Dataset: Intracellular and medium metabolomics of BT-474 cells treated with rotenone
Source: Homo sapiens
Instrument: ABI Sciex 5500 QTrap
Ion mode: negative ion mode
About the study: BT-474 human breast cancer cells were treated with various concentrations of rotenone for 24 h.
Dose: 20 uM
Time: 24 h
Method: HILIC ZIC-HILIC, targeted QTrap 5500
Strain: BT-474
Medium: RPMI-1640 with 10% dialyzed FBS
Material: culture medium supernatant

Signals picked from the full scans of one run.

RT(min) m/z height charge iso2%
0.81 253.217 1.4e3 - -
0.83 227.202 3.5e3 - -
0.95 253.217 2.7e3 - -
1.33 255.230 2.1e5 - -
1.33 269.249 1.2e4 - -
1.36 93.035 3.0e3 - -
1.37 253.217 2.3e4 - -
1.64 227.202 8.4e3 - -
1.74 93.035 2.5e6 - -
1.74 195.045 1.5e6 - -
2.25 78.960 2.3e2 - -
2.46 195.045 1.5e5 - -
2.48 93.035 2.2e5 - -
2.67 88.052 1.6e5 - -
2.93 93.035 1.4e3 - -
3.02 93.035 1.8e3 - -
3.32 71.014 1.4e6 - -
3.32 87.009 9.3e5 - -
3.32 73.030 1.7e5 - -
3.32 88.052 4.9e4 - -
3.83 147.045 1.3e6 - -
3.87 44.998 1.3e6 - -
4.08 71.014 1.5e3 - -
4.09 78.960 7.4e2 - -
4.18 78.960 3.1e2 - -
4.46 78.960 2.3e2 - -
4.52 78.960 4.9e2 - -
4.70 408.011 1.0e3 - -
4.84 78.960 9.9e2 - -
4.85 78.960 9.9e2 - -
5.26 78.960 7.9e2 - -
5.28 78.960 5.9e2 - -
5.34 78.960 9.9e2 - -
5.49 78.960 8.9e2 - -
5.57 78.960 3.1e2 - -
5.60 78.960 7.9e2 - -
5.60 78.960 7.2e2 - -
5.89 78.960 5.1e2 - -
5.96 102.056 3.0e3 - -
6.01 102.056 3.0e3 - -
6.07 79.957 1.4e3 - -
6.09 78.960 5.0e2 - -
6.14 120.012 1.8e4 - -
6.21 115.004 5.5e2 - -
6.32 78.960 4.0e2 - -
6.35 88.040 4.7e5 - -
6.38 88.040 4.7e5 - -
6.42 102.056 7.8e6 - -
6.42 128.035 2.9e6 - -
6.49 79.957 1.2e6 - -
6.62 88.040 4.8e6 - -
6.63 115.004 1.4e6 - -
6.67 88.040 4.6e6 - -
6.71 87.009 5.5e3 - -
6.72 115.004 1.1e6 - -
6.72 78.960 6.6e2 - -
6.76 115.004 2.1e5 - -
6.76 79.957 2.8e3 - -
6.82 115.004 5.0e4 - -
6.82 74.007 1.2e3 - -
6.92 73.033 5.9e4 - -
6.92 99.009 8.4e3 - -
6.96 78.960 8.9e2 - -
7.24 71.014 4.6e4 - -
7.25 120.012 3.5e6 - -
7.25 74.007 1.1e6 - -
7.29 115.004 1.9e4 - -
7.38 78.960 8.2e2 - -
7.48 115.004 6.7e5 - -
7.48 71.014 2.8e5 - -
7.50 71.014 9.9e4 - -
7.52 78.960 1.2e3 - -
7.90 78.960 1.5e3 - -
8.14 99.009 1.9e3 - -
8.30 111.009 3.1e4 - -
8.34 173.009 3.2e3 - -
8.37 78.960 1.4e3 - -
8.65 173.009 3.6e3 - -
8.66 111.009 3.2e4 - -
8.72 78.960 1.4e3 - -
9.51 78.960 4.8e2 - -
12.87 131.083 4.7e6 - -
12.87 156.078 3.1e5 - -
